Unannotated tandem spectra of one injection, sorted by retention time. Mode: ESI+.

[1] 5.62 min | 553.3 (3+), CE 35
'425.9': 229
'457.0': 238
'532.4': 339
'539.0': 248
'541.9': 297
'575.3': 342
'631.9': 718
'676.4': 317
'690.5': 1000
'733.0': 321

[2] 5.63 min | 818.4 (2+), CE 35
'679.8': 323
'680.4': 207
'722.7': 152
'736.5': 700
'777.8': 380
'786.5': 1000
'1065.4': 185
'1164.5': 434
'1165.7': 158
'1221.5': 150

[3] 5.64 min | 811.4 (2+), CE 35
'666.2': 120
'680.2': 494
'680.9': 124
'722.8': 115
'736.3': 213
'737.0': 1000
'788.2': 117
'788.9': 84
'1164.6': 102
'1165.5': 137

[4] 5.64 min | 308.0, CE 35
'175.1': 83
'180.1': 42
'202.1': 293
'208.2': 82
'209.1': 80
'216.2': 36
'244.1': 971
'245.1': 142
'266.0': 471
'280.0': 1000

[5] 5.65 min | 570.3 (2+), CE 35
'483.0': 59
'491.8': 41
'505.8': 47
'539.6': 65
'541.5': 1000
'561.3': 87
'561.9': 47

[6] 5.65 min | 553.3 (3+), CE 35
'426.0': 259
'451.4': 289
'529.4': 275
'541.8': 403
'575.3': 355
'632.0': 510
'676.5': 334
'690.5': 1000
'701.6': 432
'733.1': 339

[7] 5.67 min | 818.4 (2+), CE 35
'666.0': 178
'679.9': 507
'722.5': 131
'736.5': 701
'777.9': 436
'786.5': 1000
'800.8': 123
'1065.5': 160
'1164.5': 380
'1165.6': 165

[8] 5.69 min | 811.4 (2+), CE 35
'666.6': 111
'680.2': 520
'681.0': 133
'723.0': 120
'736.7': 1000
'737.4': 276
'788.2': 187
'793.9': 86
'1164.6': 128
'1165.6': 173

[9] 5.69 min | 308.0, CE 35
'175.1': 103
'180.2': 35
'202.0': 302
'208.2': 105
'209.2': 107
'238.1': 47
'244.1': 896
'245.1': 141
'266.0': 540
'280.0': 1000

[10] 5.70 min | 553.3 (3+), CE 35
'425.8': 206
'457.0': 205
'468.1': 197
'541.8': 310
'575.5': 503
'631.9': 465
'676.5': 300
'690.5': 1000
'701.6': 272
'747.0': 231

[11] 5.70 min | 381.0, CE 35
'312.0': 328
'313.0': 1000

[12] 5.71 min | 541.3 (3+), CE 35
'491.3': 109
'498.0': 52
'509.6': 97
'525.7': 46
'680.1': 60
'736.5': 1000

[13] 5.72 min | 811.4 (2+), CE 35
'666.2': 157
'680.2': 513
'680.9': 165
'722.8': 116
'736.7': 1000
'737.5': 260
'788.5': 232
'1164.5': 96
'1165.5': 141
'1222.6': 75

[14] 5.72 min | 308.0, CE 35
'175.1': 82
'202.1': 286
'208.1': 80
'209.2': 72
'216.1': 32
'244.1': 787
'245.1': 120
'266.0': 505
'280.0': 1000

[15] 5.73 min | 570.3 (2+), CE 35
'483.0': 57
'492.0': 62
'506.0': 65
'539.6': 77
'541.5': 1000
'561.5': 126

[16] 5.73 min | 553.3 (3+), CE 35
'451.7': 264
'541.8': 416
'575.4': 546
'632.1': 678
'668.2': 285
'676.5': 522
'690.3': 1000
'691.0': 541
'701.5': 355
'733.1': 292

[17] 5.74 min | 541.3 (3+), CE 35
'491.3': 126
'497.9': 50
'509.6': 76
'525.6': 35
'680.1': 60
'736.5': 1000

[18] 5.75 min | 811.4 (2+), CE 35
'666.1': 221
'680.1': 816
'680.9': 137
'722.6': 201
'736.3': 728
'737.0': 1000
'788.1': 277
'1065.4': 101
'1164.5': 223
'1165.5': 210

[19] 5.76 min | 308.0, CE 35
'175.0': 112
'202.1': 314
'208.1': 73
'209.1': 83
'238.1': 37
'244.1': 887
'245.2': 134
'266.0': 459
'280.1': 1000

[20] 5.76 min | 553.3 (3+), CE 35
'425.9': 213
'533.4': 219
'541.9': 458
'575.4': 380
'632.0': 489
'676.3': 215
'690.5': 1000
'691.4': 211
'733.0': 277
'747.2': 211

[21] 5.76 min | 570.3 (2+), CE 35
'483.0': 56
'492.0': 55
'505.7': 57
'539.3': 43
'541.5': 1000
'548.4': 35
'561.3': 74
'561.9': 65

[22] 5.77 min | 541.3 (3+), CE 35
'491.3': 97
'497.9': 56
'509.7': 91
'525.8': 44
'680.0': 53
'736.6': 1000

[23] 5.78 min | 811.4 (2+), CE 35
'666.1': 214
'680.1': 830
'722.6': 221
'736.3': 842
'737.0': 1000
'788.1': 267
'793.3': 143
'1065.5': 117
'1164.5': 232
'1165.5': 188

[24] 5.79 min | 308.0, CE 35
'175.0': 87
'202.1': 269
'208.1': 86
'209.1': 86
'238.1': 34
'244.1': 889
'245.2': 133
'265.9': 440
'280.0': 1000

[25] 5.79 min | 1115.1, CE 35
'1043.6': 293
'1096.7': 1000

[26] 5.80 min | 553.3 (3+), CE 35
'425.8': 274
'457.0': 310
'538.4': 283
'541.7': 314
'575.5': 480
'631.8': 433
'632.5': 357
'690.5': 1000
'701.5': 421
'733.0': 421

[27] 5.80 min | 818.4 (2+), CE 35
'666.0': 198
'680.0': 579
'722.5': 166
'736.5': 622
'777.8': 421
'778.6': 201
'786.7': 1000
'1065.6': 184
'1164.5': 450
'1221.5': 146

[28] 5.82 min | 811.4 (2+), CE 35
'666.2': 162
'680.1': 524
'680.9': 168
'722.8': 167
'736.7': 1000
'737.5': 286
'788.5': 264
'1164.5': 89
'1165.5': 174
'1222.5': 88

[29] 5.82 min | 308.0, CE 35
'175.1': 97
'180.1': 49
'202.0': 270
'208.1': 100
'209.2': 83
'238.1': 39
'244.1': 905
'245.1': 132
'265.9': 488
'280.0': 1000

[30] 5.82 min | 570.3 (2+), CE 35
'482.8': 44
'491.9': 50
'505.7': 48
'506.3': 32
'539.3': 47
'541.5': 1000
'561.5': 129

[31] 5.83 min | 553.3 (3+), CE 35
'532.1': 559
'536.1': 650
'622.0': 887
'632.6': 680
'676.8': 628
'690.3': 1000
'691.2': 519
'701.9': 661
'747.0': 729
'821.3': 533

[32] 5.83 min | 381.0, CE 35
'312.0': 324
'312.9': 1000

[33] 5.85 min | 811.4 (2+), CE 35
'666.2': 161
'680.4': 603
'723.0': 130
'736.8': 1000
'737.4': 307
'788.5': 200
'793.6': 109
'1066.4': 87
'1165.5': 186
'1222.5': 84

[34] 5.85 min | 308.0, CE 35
'175.0': 101
'202.0': 282
'208.2': 65
'209.1': 89
'223.1': 34
'238.0': 33
'244.1': 884
'245.0': 130
'265.9': 490
'280.1': 1000

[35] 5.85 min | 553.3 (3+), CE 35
'425.9': 199
'451.5': 221
'532.2': 243
'533.5': 228
'542.0': 371
'575.4': 413
'632.0': 498
'681.6': 214
'690.4': 1000
'732.9': 277

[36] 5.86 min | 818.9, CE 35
'680.0': 1000
'722.6': 271
'736.3': 565
'737.0': 688
'744.7': 344
'777.9': 619
'778.7': 259
'786.4': 934
'787.0': 822
'801.1': 359

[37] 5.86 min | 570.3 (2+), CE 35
'408.5': 33
'483.0': 52
'492.0': 56
'505.8': 55
'539.6': 67
'541.5': 1000
'561.6': 146

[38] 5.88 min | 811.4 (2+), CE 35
'666.1': 143
'679.8': 257
'680.5': 352
'722.6': 120
'736.7': 1000
'737.5': 147
'788.2': 164
'1065.4': 61
'1164.5': 140
'1165.5': 128

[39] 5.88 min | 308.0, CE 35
'175.1': 95
'180.2': 31
'202.0': 288
'208.1': 69
'209.1': 102
'244.1': 873
'245.1': 119
'266.0': 521
'280.0': 1000

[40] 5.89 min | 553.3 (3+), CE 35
'457.1': 239
'533.8': 340
'541.7': 466
'575.4': 422
'621.7': 251
'631.7': 309
'676.2': 254
'676.8': 242
'681.6': 243
'690.5': 1000

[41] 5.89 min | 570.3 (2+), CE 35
'483.0': 48
'491.7': 37
'505.8': 75
'539.5': 58
'541.5': 1000
'561.5': 154

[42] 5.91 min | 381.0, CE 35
'312.0': 332
'313.0': 1000

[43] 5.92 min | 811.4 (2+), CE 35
'666.2': 130
'680.2': 382
'681.0': 100
'722.8': 114
'736.9': 1000
'788.6': 135
'1066.4': 71
'1164.5': 71
'1165.5': 126
'1222.6': 70

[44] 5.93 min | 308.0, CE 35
'175.2': 77
'180.1': 33
'202.0': 314
'208.1': 73
'209.0': 70
'238.0': 35
'244.1': 927
'245.2': 122
'266.0': 472
'280.0': 1000

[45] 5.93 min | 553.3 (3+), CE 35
'426.0': 318
'533.5': 264
'541.7': 472
'575.3': 285
'632.1': 725
'676.5': 529
'682.0': 287
'690.3': 1000
'691.0': 582
'701.6': 437

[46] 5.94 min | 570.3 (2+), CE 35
'491.8': 33
'506.0': 77
'539.3': 39
'539.9': 32
'541.5': 1000
'561.5': 131

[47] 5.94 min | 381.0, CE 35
'312.0': 305
'313.0': 1000

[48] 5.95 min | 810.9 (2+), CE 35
'666.0': 154
'680.0': 543
'722.6': 140
'736.5': 1000
'788.1': 167
'793.2': 87
'1065.4': 68
'1164.5': 150
'1165.5': 96
'1221.5': 85

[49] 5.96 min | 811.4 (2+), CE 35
'666.4': 188
'680.0': 195
'680.6': 478
'722.7': 153
'736.7': 1000
'737.5': 354
'788.5': 261
'793.6': 125
'1164.5': 125
'1165.6': 226

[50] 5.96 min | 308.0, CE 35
'175.0': 75
'202.1': 287
'208.2': 77
'209.1': 111
'238.1': 32
'244.0': 923
'245.2': 114
'265.9': 555
'280.1': 1000

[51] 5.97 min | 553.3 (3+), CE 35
'425.9': 289
'457.0': 295
'533.5': 423
'541.6': 331
'575.3': 363
'632.0': 755
'676.4': 356
'690.6': 1000
'701.6': 302
'747.1': 264

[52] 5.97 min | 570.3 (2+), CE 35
'483.0': 47
'492.0': 39
'506.1': 64
'539.5': 67
'541.5': 1000
'561.5': 120

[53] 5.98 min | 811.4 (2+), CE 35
'666.4': 182
'680.2': 563
'681.0': 141
'722.9': 96
'736.8': 1000
'737.4': 253
'788.4': 203
'793.6': 122
'1164.7': 93
'1165.6': 219

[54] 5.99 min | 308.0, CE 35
'175.1': 83
'202.0': 261
'208.1': 62
'209.2': 99
'238.0': 32
'244.0': 863
'245.1': 122
'266.0': 514
'280.0': 1000

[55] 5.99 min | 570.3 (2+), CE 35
'408.5': 34
'483.0': 64
'491.8': 41
'506.0': 68
'539.6': 64
'541.5': 1000
'561.6': 143

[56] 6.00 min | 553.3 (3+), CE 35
'466.7': 449
'498.5': 451
'527.6': 390
'532.0': 347
'533.1': 431
'538.8': 615
'621.9': 894
'676.5': 307
'690.8': 1000
'757.1': 316

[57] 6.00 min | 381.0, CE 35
'312.0': 403
'313.0': 1000

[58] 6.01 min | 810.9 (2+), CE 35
'665.8': 92
'666.4': 96
'680.0': 524
'722.6': 130
'736.6': 1000
'737.4': 97
'788.1': 172
'793.3': 119
'1164.5': 174
'1165.6': 102

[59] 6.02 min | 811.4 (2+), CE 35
'666.6': 140
'680.2': 476
'680.9': 166
'722.7': 147
'736.3': 214
'737.0': 1000
'788.3': 194
'793.7': 82
'1164.5': 104
'1165.5': 178

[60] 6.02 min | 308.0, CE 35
'175.1': 74
'180.2': 42
'202.1': 267
'208.1': 56
'209.1': 65
'244.1': 845
'245.1': 104
'265.9': 479
'280.1': 1000

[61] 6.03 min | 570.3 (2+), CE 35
'483.0': 60
'492.1': 44
'506.0': 87
'539.5': 73
'541.5': 1000
'561.6': 127

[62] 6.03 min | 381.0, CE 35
'312.0': 352
'313.0': 1000

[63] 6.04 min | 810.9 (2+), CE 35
'666.0': 191
'679.8': 492
'680.4': 445
'722.6': 225
'736.3': 1000
'737.0': 771
'788.0': 261
'1065.4': 132
'1164.5': 228
'1165.5': 144

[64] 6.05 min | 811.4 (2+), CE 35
'666.2': 140
'680.3': 608
'723.0': 168
'736.4': 171
'737.1': 1000
'788.5': 236
'793.5': 84
'1164.6': 80
'1165.6': 171
'1222.6': 92

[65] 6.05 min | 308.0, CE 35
'175.0': 94
'202.1': 270
'208.1': 77
'209.1': 84
'244.1': 861
'245.1': 119
'266.1': 518
'280.0': 1000

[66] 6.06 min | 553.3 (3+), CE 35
'541.7': 258
'542.5': 277
'575.5': 506
'621.9': 206
'622.9': 216
'632.0': 784
'632.9': 233
'690.7': 1000
'733.1': 168
'746.9': 168

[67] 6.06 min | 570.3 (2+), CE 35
'483.0': 53
'491.7': 44
'506.1': 82
'539.5': 76
'541.5': 1000
'561.6': 130

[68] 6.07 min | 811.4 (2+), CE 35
'666.5': 130
'680.2': 482
'681.0': 112
'722.7': 123
'736.8': 1000
'737.5': 175
'788.4': 189
'793.5': 95
'1164.5': 91
'1165.5': 132

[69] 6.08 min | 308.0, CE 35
'175.1': 61
'202.0': 257
'208.1': 84
'209.1': 100
'244.0': 866
'245.1': 135
'266.0': 463
'280.0': 1000

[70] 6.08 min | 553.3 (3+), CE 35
'425.8': 203
'457.1': 221
'541.8': 459
'575.4': 295
'621.9': 275
'631.7': 283
'676.5': 404
'681.5': 206
'690.5': 1000
'701.4': 250

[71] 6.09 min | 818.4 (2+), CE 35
'680.1': 583
'736.3': 423
'737.0': 284
'744.4': 237
'777.8': 365
'778.4': 330
'786.6': 1000
'801.1': 267
'1065.5': 208
'1164.5': 550

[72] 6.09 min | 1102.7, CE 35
'485.4': 230
'608.3': 112
'647.4': 262
'648.3': 235
'665.2': 855
'666.4': 1000
'892.4': 104
'971.3': 171
'1044.3': 270
'1084.6': 699

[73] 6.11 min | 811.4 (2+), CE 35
'666.6': 108
'679.8': 164
'680.5': 552
'722.8': 118
'736.7': 1000
'737.5': 289
'788.4': 140
'789.1': 98
'1164.5': 85
'1165.5': 173

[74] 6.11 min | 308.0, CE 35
'175.1': 115
'180.1': 37
'202.1': 309
'208.1': 56
'209.1': 101
'244.0': 949
'245.1': 131
'266.0': 523
'280.1': 1000

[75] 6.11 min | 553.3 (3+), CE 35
'451.4': 461
'456.9': 862
'481.1': 402
'533.3': 807
'542.1': 510
'575.5': 706
'632.1': 1000
'690.6': 509
'691.5': 453
'701.5': 802

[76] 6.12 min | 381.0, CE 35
'312.0': 312
'312.9': 1000

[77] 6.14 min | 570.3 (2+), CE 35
'483.0': 56
'491.8': 35
'506.0': 65
'539.5': 74
'541.5': 1000
'561.5': 123

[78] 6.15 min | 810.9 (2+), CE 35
'666.1': 143
'679.8': 328
'680.5': 245
'722.5': 109
'736.5': 1000
'737.4': 95
'787.8': 105
'788.6': 112
'1164.5': 180
'1165.5': 88

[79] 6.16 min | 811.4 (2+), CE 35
'666.2': 163
'680.2': 542
'680.9': 143
'722.9': 136
'736.8': 1000
'737.6': 405
'788.5': 158
'793.7': 142
'1165.6': 152
'1166.6': 82

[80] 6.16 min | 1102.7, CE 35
'485.4': 382
'551.2': 348
'648.1': 194
'666.5': 661
'745.4': 813
'875.6': 339
'878.3': 518
'971.6': 553
'1044.5': 493
'1084.5': 1000

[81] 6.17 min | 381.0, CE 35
'219.0': 66
'290.0': 76
'309.3': 34
'312.0': 597
'313.1': 1000
'362.9': 41

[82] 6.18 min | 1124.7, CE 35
'1066.6': 1000
'1068.0': 764

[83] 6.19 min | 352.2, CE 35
'118.2': 31
'235.1': 1000

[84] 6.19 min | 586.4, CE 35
'235.0': 138
'351.0': 61
'351.9': 385
'468.1': 68
'468.9': 1000
'469.5': 35
'568.6': 32

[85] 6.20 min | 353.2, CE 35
'118.3': 39
'235.1': 599
'236.2': 1000

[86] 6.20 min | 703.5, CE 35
'469.3': 1000

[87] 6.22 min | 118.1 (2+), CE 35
'58.3': 762
'59.4': 1000
'118.2': 82

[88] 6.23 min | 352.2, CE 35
'235.1': 1000

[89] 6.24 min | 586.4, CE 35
'235.1': 205
'350.2': 39
'351.7': 436
'352.4': 38
'468.4': 365
'469.1': 1000

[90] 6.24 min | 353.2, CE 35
'235.1': 520
'236.2': 1000

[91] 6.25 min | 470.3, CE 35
'235.3': 283
'236.2': 221
'351.8': 365
'352.8': 1000

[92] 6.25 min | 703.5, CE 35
'350.9': 204
'351.9': 430
'482.7': 611
'586.0': 1000
'616.2': 296

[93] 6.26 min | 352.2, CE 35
'118.3': 37
'235.1': 1000

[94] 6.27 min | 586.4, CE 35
'235.2': 149
'351.8': 445
'468.2': 130
'468.9': 1000
'475.1': 31
'567.8': 32

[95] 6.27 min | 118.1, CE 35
'58.4': 723
'59.4': 1000
'118.2': 155

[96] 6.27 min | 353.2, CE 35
'118.6': 50
'235.2': 667
'236.2': 1000
'261.4': 41
'263.1': 94
'289.1': 56
'308.2': 34

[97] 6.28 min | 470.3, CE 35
'170.5': 31
'235.2': 355
'236.3': 396
'328.3': 39
'352.0': 637
'352.9': 1000
'424.0': 50
'452.2': 77
'453.0': 56

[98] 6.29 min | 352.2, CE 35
'235.1': 1000

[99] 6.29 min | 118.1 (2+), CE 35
'58.3': 702
'59.3': 1000
'102.4': 46
'118.2': 128

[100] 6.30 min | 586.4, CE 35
'269.9': 316
'342.8': 902
'352.1': 266
'381.5': 332
'469.1': 988
'469.8': 590
'512.5': 1000
'523.9': 389
'568.5': 929
'569.3': 380

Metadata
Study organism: Spinacia oleracea
Acquired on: LTQ-FT (Thermo Fisher Scientific)
Sample: tissue: leaf; organism: Spinacia oleracea; cultivar: Wasesaradaakari
Study: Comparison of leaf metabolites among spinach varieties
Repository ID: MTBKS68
